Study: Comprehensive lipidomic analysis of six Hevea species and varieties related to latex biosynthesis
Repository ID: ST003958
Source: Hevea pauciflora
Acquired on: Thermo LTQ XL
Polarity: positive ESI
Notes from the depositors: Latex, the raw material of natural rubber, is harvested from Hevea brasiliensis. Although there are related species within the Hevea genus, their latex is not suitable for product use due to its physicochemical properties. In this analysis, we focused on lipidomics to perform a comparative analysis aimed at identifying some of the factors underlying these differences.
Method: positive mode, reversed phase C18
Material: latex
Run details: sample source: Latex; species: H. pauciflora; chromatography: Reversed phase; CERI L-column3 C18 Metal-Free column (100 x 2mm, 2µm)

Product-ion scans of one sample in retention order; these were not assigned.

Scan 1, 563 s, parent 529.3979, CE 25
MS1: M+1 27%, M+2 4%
529.399, 100
184.073, 63
104.107, 33
511.389, 9
259.981, 2
400.271, 2
353.889, 2
222.210, 2
251.873, 2
165.068, 2
174.824, 2
101.923, 1

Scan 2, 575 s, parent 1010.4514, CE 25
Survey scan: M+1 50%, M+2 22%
329.783, 100
536.863, 95
977.934, 94
406.665, 93
151.004, 90
338.870, 85
343.796, 83
313.995, 81
347.849, 81
298.149, 79
266.226, 78
977.812, 75

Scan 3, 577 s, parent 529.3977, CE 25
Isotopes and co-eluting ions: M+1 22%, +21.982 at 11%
529.397, 100
184.073, 63
104.106, 27
438.024, 7
248.267, 7
436.067, 6
133.027, 6
204.017, 6
114.058, 6
115.956, 5

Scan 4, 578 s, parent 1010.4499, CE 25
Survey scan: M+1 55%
306.844, 100
205.001, 92
408.080, 88
306.672, 86
269.827, 82
361.907, 81
281.171, 81
441.921, 81
850.726, 78
234.805, 70

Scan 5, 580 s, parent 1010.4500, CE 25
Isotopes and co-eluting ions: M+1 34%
370.150, 100
536.151, 98
433.131, 94
159.932, 92
274.035, 92
392.411, 91
558.526, 90
198.795, 90
146.103, 90
318.758, 89
798.742, 88
145.922, 87
175.910, 84
291.720, 82

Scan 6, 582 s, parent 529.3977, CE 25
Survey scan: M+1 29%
529.399, 100
184.073, 40
104.107, 27
108.061, 13
261.886, 13
308.008, 12
507.777, 12
294.218, 12
486.039, 12
430.017, 11
151.122, 11
292.114, 10

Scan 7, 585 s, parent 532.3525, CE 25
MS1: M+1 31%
532.355, 100
530.406, 45
102.010, 26
291.158, 24
350.700, 24
284.952, 24
235.774, 24
475.942, 22

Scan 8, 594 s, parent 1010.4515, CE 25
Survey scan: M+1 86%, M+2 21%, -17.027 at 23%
231.100, 100
659.550, 91
188.780, 85
240.766, 79
269.237, 76
161.116, 72
333.877, 72
181.881, 71
352.232, 70
383.313, 69
733.472, 68
468.726, 65
902.762, 64
469.190, 63

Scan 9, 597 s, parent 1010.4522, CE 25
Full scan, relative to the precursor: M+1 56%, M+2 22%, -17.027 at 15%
149.023, 100
331.187, 72
566.768, 72
125.105, 67
204.887, 54
262.286, 54
613.995, 54
130.892, 52
432.098, 52
264.768, 51
234.915, 49
374.353, 48

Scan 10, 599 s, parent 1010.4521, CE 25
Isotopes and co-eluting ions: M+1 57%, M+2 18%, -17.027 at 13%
331.185, 100
555.244, 70
101.096, 68
564.568, 66
593.992, 65
649.297, 64
497.218, 63
600.121, 61
275.211, 59
789.513, 59
428.139, 55
188.150, 55
194.022, 54

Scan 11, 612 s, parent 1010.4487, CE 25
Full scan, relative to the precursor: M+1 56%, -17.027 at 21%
331.189, 100
148.817, 96
833.674, 95
602.234, 91
118.878, 91
522.454, 88
496.600, 86
546.064, 85
343.063, 83
807.512, 83
330.191, 80
353.684, 78
508.562, 74
510.601, 73

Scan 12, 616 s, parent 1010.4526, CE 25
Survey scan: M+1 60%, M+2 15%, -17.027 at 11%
173.830, 100
919.541, 100
149.021, 96
251.758, 89
983.813, 89
578.864, 89
207.951, 86
607.398, 82
107.908, 80
139.176, 79
208.806, 75
535.266, 73
102.976, 71
109.092, 69

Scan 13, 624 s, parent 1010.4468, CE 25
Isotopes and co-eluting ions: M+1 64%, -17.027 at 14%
799.691, 100
191.068, 99
668.755, 96
179.876, 88
198.074, 88
241.942, 85
174.083, 84
227.789, 81
546.994, 75

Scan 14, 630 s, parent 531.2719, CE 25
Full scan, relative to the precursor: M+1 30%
119.085, 100
531.274, 31
133.065, 20
195.801, 15
509.176, 15
394.274, 14
139.867, 13
362.226, 13
241.981, 12
363.162, 12
210.185, 11
136.014, 11

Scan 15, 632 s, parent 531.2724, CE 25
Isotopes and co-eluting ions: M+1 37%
119.085, 100
531.276, 34
159.821, 18
315.977, 18
422.349, 17
523.248, 17
379.766, 17
371.798, 16
106.016, 15
488.881, 14

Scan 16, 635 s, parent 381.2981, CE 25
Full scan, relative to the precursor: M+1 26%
381.299, 100
101.920, 8
126.283, 8
363.845, 8
166.507, 7
175.686, 7

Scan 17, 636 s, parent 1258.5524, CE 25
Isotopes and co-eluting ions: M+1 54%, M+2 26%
149.023, 100
1129.880, 95
1106.662, 94
746.332, 74
533.642, 74
1074.397, 73
449.212, 73
142.856, 69
135.050, 68
970.761, 64
294.839, 63
1122.231, 63
618.256, 62
151.098, 61

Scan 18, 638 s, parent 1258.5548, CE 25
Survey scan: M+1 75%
149.023, 100
1129.905, 100
331.188, 85
119.035, 68
229.196, 63
1111.786, 62
547.926, 61
298.743, 60
1201.433, 60
289.923, 56
270.955, 56
342.920, 54
463.012, 52

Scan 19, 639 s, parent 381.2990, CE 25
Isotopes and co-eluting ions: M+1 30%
381.299, 100
112.057, 12
151.939, 10
371.700, 9
287.004, 9
116.033, 9
204.149, 9

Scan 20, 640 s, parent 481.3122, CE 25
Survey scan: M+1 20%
481.312, 100
143.008, 14
104.043, 12
354.334, 11
402.733, 11
219.887, 11

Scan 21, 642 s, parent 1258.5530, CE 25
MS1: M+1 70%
1129.906, 100
331.190, 60
149.025, 52
1106.655, 49
497.214, 49
231.097, 47
947.927, 45
335.930, 44
960.026, 44
668.418, 43
195.956, 42
199.768, 38
478.165, 38
1225.104, 36

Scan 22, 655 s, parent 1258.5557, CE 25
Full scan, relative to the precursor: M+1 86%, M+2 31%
1129.892, 100
149.022, 89
231.100, 87
249.110, 84
331.187, 80
1131.336, 71
1115.692, 67
101.096, 66
772.410, 64
529.155, 59
209.082, 59
553.110, 59
589.048, 59
156.826, 58

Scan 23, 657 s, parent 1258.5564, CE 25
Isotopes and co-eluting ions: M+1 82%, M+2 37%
1129.929, 100
149.022, 94
249.104, 88
298.684, 70
801.972, 70
315.366, 65
198.128, 65
562.637, 59
794.536, 58
790.784, 57
108.856, 54
223.967, 53

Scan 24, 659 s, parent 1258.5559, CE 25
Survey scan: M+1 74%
1129.892, 100
249.110, 83
149.022, 75
486.870, 71
1106.657, 69
119.001, 68
582.795, 68
649.610, 68
1118.880, 67
1051.056, 66
211.786, 63
387.326, 62
1195.480, 60
621.789, 59

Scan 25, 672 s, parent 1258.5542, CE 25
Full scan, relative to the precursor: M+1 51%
1129.938, 100
1072.105, 65
321.127, 65
1198.148, 65
237.906, 64
407.073, 64
1020.678, 64
435.858, 62
1197.934, 60
480.971, 59
500.219, 58
254.821, 58
765.914, 55
684.274, 54

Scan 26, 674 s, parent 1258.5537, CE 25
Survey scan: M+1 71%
1129.911, 100
774.819, 60
776.668, 59
681.567, 58
286.263, 56
232.778, 55
364.180, 54
723.337, 53
130.120, 53
1129.138, 53
136.922, 49
198.175, 48
937.765, 48
338.907, 44

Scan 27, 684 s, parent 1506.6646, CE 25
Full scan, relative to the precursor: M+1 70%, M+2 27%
1129.900, 100
111.195, 83
149.015, 67
427.465, 65
783.552, 64
252.473, 61
797.113, 61
196.073, 60
248.341, 59
334.372, 58
242.259, 56
143.544, 56
108.501, 56
174.746, 54

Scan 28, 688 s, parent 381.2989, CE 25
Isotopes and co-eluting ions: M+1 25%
381.299, 100
150.849, 7
175.113, 7
171.072, 7
309.838, 7
122.161, 6

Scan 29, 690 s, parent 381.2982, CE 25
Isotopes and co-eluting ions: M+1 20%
381.299, 100
109.101, 5
332.832, 5
133.113, 5
126.923, 5
251.961, 4
296.832, 4
274.168, 4

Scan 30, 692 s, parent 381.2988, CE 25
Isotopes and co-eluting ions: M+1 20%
381.299, 100
265.250, 5
174.109, 5
229.080, 4
360.789, 4
302.039, 4
367.011, 4
179.782, 4
178.885, 4
127.056, 3

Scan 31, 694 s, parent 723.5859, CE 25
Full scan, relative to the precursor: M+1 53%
723.585, 100
340.323, 20
313.797, 11
263.001, 10
105.990, 10
303.809, 9

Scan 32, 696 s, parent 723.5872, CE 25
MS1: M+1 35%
723.584, 100
512.816, 11
179.089, 11
721.261, 11
333.836, 11
118.905, 10
650.516, 9
142.931, 9

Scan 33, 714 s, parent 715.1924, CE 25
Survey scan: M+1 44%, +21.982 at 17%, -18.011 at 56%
697.186, 100
121.028, 94
644.146, 22
591.236, 22
397.043, 18
326.974, 17

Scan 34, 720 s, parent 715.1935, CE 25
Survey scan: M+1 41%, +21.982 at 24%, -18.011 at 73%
697.183, 100
121.028, 76
386.241, 18
195.031, 16
338.011, 16
214.223, 15
224.241, 15
561.398, 14
163.182, 13
163.188, 12

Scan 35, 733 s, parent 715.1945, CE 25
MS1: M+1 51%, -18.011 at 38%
697.184, 100
121.028, 86
353.845, 19
391.861, 18
498.988, 17
130.993, 17
314.342, 16
407.830, 16
460.824, 15
133.043, 15
660.184, 14
269.277, 14
284.706, 14

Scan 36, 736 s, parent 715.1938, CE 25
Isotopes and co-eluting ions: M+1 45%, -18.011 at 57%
697.186, 100
121.028, 90
624.232, 18
493.105, 17
332.832, 17
280.981, 16
532.282, 15
601.099, 15
701.371, 15
267.268, 14
409.953, 14
159.949, 14
532.589, 13
522.234, 13

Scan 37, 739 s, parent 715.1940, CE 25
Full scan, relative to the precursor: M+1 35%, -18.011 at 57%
121.028, 100
697.186, 83
262.803, 17
302.783, 16
413.122, 16
626.934, 15
140.104, 15
117.070, 15
559.791, 15
669.977, 14
248.992, 14
536.115, 14
158.933, 13
142.958, 13

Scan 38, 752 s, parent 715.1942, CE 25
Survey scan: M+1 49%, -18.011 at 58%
697.181, 100
121.028, 93
362.933, 13
274.106, 12
485.288, 12
470.655, 11
195.016, 11

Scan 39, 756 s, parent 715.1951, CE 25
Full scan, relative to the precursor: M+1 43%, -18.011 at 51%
697.184, 100
121.028, 78
208.004, 15
572.429, 12
705.636, 12
384.762, 12
475.161, 12
567.246, 11
116.926, 11
191.971, 11
345.140, 11
153.861, 10
521.159, 10
353.797, 10

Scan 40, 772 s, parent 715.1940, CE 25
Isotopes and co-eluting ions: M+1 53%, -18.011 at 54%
121.028, 100
697.182, 98
529.013, 16
540.180, 14
358.175, 13
222.801, 13
229.812, 13

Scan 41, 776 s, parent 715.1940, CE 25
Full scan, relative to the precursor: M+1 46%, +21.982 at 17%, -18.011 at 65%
697.181, 100
121.028, 78
280.902, 15
182.815, 14
454.471, 13
229.104, 13
508.583, 13
156.948, 13
116.001, 11
146.835, 11
410.276, 11

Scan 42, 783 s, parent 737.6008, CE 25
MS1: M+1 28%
737.603, 100
116.107, 22
340.322, 11
615.096, 8
451.881, 8
267.116, 7
358.254, 7
266.968, 7
524.080, 7
320.200, 6
181.204, 6
278.828, 6
332.109, 6
236.099, 6

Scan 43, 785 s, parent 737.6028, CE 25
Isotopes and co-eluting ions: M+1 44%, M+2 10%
737.602, 100
116.107, 27
125.925, 6
584.755, 6
308.350, 6
472.543, 6
645.160, 6
518.004, 6
133.071, 5
558.843, 5
129.955, 5
238.227, 5

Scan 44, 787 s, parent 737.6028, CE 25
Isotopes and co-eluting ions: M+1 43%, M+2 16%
737.604, 100
116.106, 22
592.220, 8
276.283, 7
289.914, 7
605.155, 7
311.704, 6
181.791, 6
327.836, 6
188.046, 6
439.842, 6
143.992, 6
547.873, 5

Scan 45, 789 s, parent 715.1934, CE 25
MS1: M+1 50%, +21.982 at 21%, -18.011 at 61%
697.180, 100
121.028, 85
445.101, 14
320.686, 14
268.137, 13
334.054, 13
587.530, 12
101.987, 12
117.051, 11
188.939, 11
589.854, 10

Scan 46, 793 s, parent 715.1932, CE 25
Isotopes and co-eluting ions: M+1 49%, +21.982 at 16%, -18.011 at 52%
697.182, 100
121.028, 97
655.615, 15
656.458, 13
664.022, 13
614.142, 12
121.143, 12
195.049, 12
149.053, 12
101.118, 11

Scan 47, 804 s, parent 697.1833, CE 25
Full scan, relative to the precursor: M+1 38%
121.028, 100
697.185, 65
490.242, 21
456.906, 20
537.064, 20
641.255, 18
689.742, 18
506.145, 17
261.242, 17
244.754, 16
222.922, 16

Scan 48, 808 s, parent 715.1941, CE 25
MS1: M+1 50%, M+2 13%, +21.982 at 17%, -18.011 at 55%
697.183, 100
121.028, 81
207.032, 12
582.535, 12
406.928, 12
660.795, 11
457.344, 11
392.019, 11
633.969, 10
444.211, 10
101.101, 10
294.695, 10
178.025, 10
273.898, 10

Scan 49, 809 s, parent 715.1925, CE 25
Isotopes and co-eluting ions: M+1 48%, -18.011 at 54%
697.184, 100
121.028, 87
222.871, 14
250.989, 13
357.219, 13
409.939, 13
291.343, 13
355.843, 12
327.746, 12
201.862, 11
525.791, 11
139.158, 11
135.172, 11
623.600, 10

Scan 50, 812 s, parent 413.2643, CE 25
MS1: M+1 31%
413.267, 100
332.365, 11
294.365, 10
164.071, 10
335.151, 9
155.863, 9
122.082, 9

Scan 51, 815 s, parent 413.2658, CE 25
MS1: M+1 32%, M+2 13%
413.267, 100
137.124, 15
384.030, 13
123.044, 13
157.072, 12
398.664, 12

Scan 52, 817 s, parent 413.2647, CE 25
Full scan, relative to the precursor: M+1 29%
413.265, 100
110.019, 14
207.865, 11
261.770, 11
184.174, 11
172.915, 11
132.003, 10
246.990, 10
184.161, 9

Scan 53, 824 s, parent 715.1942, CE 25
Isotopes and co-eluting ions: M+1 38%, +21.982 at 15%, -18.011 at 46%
121.028, 100
697.182, 99
368.139, 17
472.538, 16
318.738, 15
526.248, 14
321.790, 14
582.828, 13
520.664, 13
582.781, 13

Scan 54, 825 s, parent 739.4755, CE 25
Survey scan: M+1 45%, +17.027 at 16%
119.085, 100
739.479, 21
347.393, 18
536.512, 16
551.339, 15
453.835, 15
486.715, 14
498.968, 14

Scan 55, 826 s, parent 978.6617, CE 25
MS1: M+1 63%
605.059, 100
479.369, 94
235.154, 90
253.018, 90
176.045, 85
406.673, 83
150.018, 78
125.967, 77
412.181, 75
176.941, 71

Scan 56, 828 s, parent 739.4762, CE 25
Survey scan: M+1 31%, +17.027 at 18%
119.085, 100
328.301, 23
560.957, 22
350.160, 22
107.086, 21
234.995, 21
468.911, 21
135.032, 21
248.027, 21
446.009, 20
647.677, 20
388.801, 18
123.103, 18
485.078, 18

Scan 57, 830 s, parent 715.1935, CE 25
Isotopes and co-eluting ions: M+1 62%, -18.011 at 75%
697.182, 100
121.028, 93
101.119, 16
577.405, 14
635.841, 14
230.967, 13
210.264, 13
191.916, 12
287.814, 12
118.965, 11
270.107, 11
403.363, 11
106.986, 11
403.391, 11

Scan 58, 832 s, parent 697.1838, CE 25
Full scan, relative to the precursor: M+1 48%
121.028, 100
697.185, 100
104.972, 26
499.976, 22
328.680, 22
113.002, 21
609.085, 20
267.073, 19
261.242, 18
318.724, 18
603.042, 17

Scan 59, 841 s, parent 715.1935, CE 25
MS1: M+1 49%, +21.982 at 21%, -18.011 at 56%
697.185, 100
121.028, 89
446.039, 15
645.458, 15
110.010, 15
393.113, 15
131.037, 14
307.158, 13
138.020, 13
124.090, 13
114.137, 12
210.112, 12
100.905, 12
151.879, 11

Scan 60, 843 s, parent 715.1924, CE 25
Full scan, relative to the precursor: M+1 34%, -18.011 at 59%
697.182, 100
121.028, 85
127.811, 15
110.744, 14
429.128, 14
174.369, 13
132.800, 12

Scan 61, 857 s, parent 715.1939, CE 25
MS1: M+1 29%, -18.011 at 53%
697.183, 100
121.028, 89
182.036, 16
296.290, 15
471.300, 15
151.187, 15
129.133, 15
199.819, 15
157.814, 14
643.941, 14
613.919, 14
365.023, 13
101.982, 12

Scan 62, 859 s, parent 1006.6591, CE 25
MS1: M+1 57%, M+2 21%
660.720, 100
151.910, 92
286.285, 92
504.502, 87
618.069, 86
324.247, 83
369.926, 79
122.954, 78

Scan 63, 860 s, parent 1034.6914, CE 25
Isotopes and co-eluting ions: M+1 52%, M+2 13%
1034.698, 100
560.699, 45
120.044, 44
525.719, 43
810.760, 43
588.167, 43
891.976, 42
199.921, 41
206.051, 41
679.494, 41
230.086, 41
814.571, 40
210.173, 40
814.842, 40

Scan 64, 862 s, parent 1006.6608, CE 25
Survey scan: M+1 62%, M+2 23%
653.256, 100
541.779, 86
321.135, 68
477.895, 58
254.145, 56

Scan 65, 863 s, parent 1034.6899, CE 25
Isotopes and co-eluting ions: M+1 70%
1034.693, 100
291.241, 27
493.276, 26
881.493, 26
398.196, 25
696.781, 25
901.995, 23
196.810, 23
222.228, 23
222.932, 22
710.521, 21

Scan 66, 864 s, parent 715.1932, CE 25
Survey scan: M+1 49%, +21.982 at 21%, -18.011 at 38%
697.182, 100
121.028, 68
259.158, 16
483.242, 15
516.547, 14
509.504, 14
187.184, 13
365.000, 12
526.758, 12
230.846, 12
261.244, 12
711.639, 12
158.816, 12
113.060, 11

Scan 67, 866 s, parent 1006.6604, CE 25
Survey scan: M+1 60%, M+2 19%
709.323, 100
259.300, 88
642.049, 83
701.646, 82
995.469, 75
188.965, 72
307.059, 68
321.101, 61

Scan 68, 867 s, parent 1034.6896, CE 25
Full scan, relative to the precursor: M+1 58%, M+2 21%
1034.675, 100
191.998, 75
182.155, 68
783.172, 68
244.765, 67
844.339, 62
301.864, 61
233.166, 60
277.807, 60
104.040, 57
790.150, 51

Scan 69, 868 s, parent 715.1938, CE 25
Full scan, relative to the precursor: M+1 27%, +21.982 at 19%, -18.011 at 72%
697.182, 100
121.028, 82
279.153, 13
188.027, 13
267.803, 13
589.467, 13
169.819, 13
188.012, 12
694.540, 12
141.899, 12
118.114, 12
498.817, 12
156.824, 11

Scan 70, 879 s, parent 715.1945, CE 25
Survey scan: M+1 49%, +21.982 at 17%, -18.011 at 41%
121.028, 100
697.183, 95
396.380, 16
225.250, 15
462.244, 14
451.393, 13
117.951, 12
366.128, 12
443.394, 11
255.092, 11

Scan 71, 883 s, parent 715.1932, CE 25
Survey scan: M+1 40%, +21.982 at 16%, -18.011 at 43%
121.028, 100
697.182, 100
233.733, 17
710.182, 17
658.597, 16
473.484, 15
244.787, 15
495.283, 15
120.084, 14
389.673, 14
284.949, 14
261.184, 14
288.742, 14
105.135, 14

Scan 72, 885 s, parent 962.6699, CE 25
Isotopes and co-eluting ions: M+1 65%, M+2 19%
962.666, 100
445.416, 13
754.401, 12
183.194, 11
703.688, 10
356.149, 9
213.957, 9
153.838, 9
102.888, 9
267.919, 9
155.062, 8
337.656, 8

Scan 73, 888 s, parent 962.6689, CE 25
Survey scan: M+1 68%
962.667, 100
693.366, 7
362.960, 6
791.262, 6
207.824, 5
634.822, 5
128.929, 5
241.861, 5
139.941, 5
796.708, 4
235.787, 4
184.068, 4
682.408, 4
573.029, 4

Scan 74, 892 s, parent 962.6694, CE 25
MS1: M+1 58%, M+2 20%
962.668, 100
106.962, 8
134.887, 8
471.238, 7
192.201, 7
790.275, 6
898.067, 6
445.930, 6
733.897, 6
325.399, 6
252.180, 6
174.809, 6
247.086, 5
361.126, 5

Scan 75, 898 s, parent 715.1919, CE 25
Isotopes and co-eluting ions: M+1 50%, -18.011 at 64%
697.185, 100
121.028, 88
305.689, 14
136.843, 13
193.795, 13
444.420, 13
469.360, 12
277.807, 12
391.133, 12
376.455, 11
214.759, 11
324.856, 10

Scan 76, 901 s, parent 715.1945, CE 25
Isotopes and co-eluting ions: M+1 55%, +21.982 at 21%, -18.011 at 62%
697.185, 100
121.028, 87
269.246, 14
165.154, 12
398.821, 11
291.688, 11
337.152, 11
472.884, 11

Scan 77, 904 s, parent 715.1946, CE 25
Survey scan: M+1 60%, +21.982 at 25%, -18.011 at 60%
121.028, 100
697.184, 80
420.507, 14
499.236, 14
275.854, 13
263.798, 13
115.083, 12
434.510, 12
170.797, 12
337.933, 12
277.346, 11
327.175, 10

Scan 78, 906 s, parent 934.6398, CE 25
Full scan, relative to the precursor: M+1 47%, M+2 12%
527.307, 100
756.542, 78
422.275, 76
820.259, 65
454.373, 60
286.079, 59
146.892, 59
111.089, 58
412.357, 55
272.859, 54

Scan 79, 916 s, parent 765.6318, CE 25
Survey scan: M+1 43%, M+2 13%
765.634, 100
116.106, 18
190.223, 11
262.799, 10
460.317, 9
159.128, 9
510.571, 9
259.316, 9
136.958, 9
630.824, 9

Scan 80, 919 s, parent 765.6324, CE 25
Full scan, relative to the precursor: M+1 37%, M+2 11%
765.631, 100
116.106, 18
474.011, 13
689.937, 12
252.027, 12
274.886, 11
210.266, 10
601.297, 10
306.286, 9
197.237, 9

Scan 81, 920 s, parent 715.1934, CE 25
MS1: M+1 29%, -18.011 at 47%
697.183, 100
121.028, 89
375.140, 20
233.760, 14
548.269, 14
314.090, 13
684.745, 13
440.088, 12
330.922, 12
352.734, 12
399.915, 11

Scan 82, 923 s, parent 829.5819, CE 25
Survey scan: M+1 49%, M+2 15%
541.689, 100
209.780, 99
577.839, 90
488.977, 90
308.794, 89
335.708, 89
605.598, 87
460.929, 86
786.868, 81
764.858, 81
158.843, 79
154.092, 76

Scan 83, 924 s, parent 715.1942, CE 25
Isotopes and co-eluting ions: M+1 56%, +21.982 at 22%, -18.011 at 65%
697.182, 100
121.028, 86
439.687, 16
124.901, 14
302.377, 13
492.129, 13
656.167, 12
579.938, 11
230.845, 11
171.959, 11

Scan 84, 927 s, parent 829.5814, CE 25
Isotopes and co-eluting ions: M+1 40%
518.306, 100
406.875, 94
760.983, 92
626.583, 81

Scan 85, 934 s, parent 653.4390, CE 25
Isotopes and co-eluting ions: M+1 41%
119.085, 100
653.440, 29
540.884, 6
466.179, 6
400.402, 6
315.037, 6
639.863, 5
212.892, 5
607.164, 5
440.055, 5
345.781, 5
284.066, 4

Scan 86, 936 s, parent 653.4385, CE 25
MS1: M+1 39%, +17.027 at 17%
119.085, 100
653.440, 18
159.179, 4
222.955, 4
454.387, 4
195.971, 3
338.418, 3
403.807, 3
298.012, 3
105.049, 3

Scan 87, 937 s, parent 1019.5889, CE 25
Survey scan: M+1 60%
1019.588, 100
711.356, 7
400.787, 2
179.899, 2
205.853, 2
224.806, 2
999.695, 2
234.861, 2
135.114, 2
101.049, 2
280.971, 2
562.342, 2
803.475, 2
534.302, 2

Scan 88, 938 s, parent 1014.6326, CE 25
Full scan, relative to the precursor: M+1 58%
354.361, 100
738.800, 92
771.350, 91
183.925, 90
680.851, 90
787.779, 87
419.302, 85
135.008, 81
352.723, 77

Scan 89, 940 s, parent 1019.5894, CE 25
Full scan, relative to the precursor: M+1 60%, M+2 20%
1019.587, 100
711.349, 5
783.307, 2
472.705, 1
165.121, 1
592.865, 1
292.194, 1
197.224, 1
926.682, 1
465.883, 1
195.994, 1
363.983, 1

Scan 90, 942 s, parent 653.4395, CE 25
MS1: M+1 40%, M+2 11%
119.085, 100
653.442, 21
168.035, 2
463.861, 2
193.930, 2
301.216, 2
365.284, 2
258.313, 2
233.297, 2
513.391, 2

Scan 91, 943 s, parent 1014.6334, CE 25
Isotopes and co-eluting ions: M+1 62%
806.050, 100
842.935, 99
379.910, 98
708.807, 98
647.829, 96
338.967, 94
120.061, 90
141.911, 86
380.269, 85
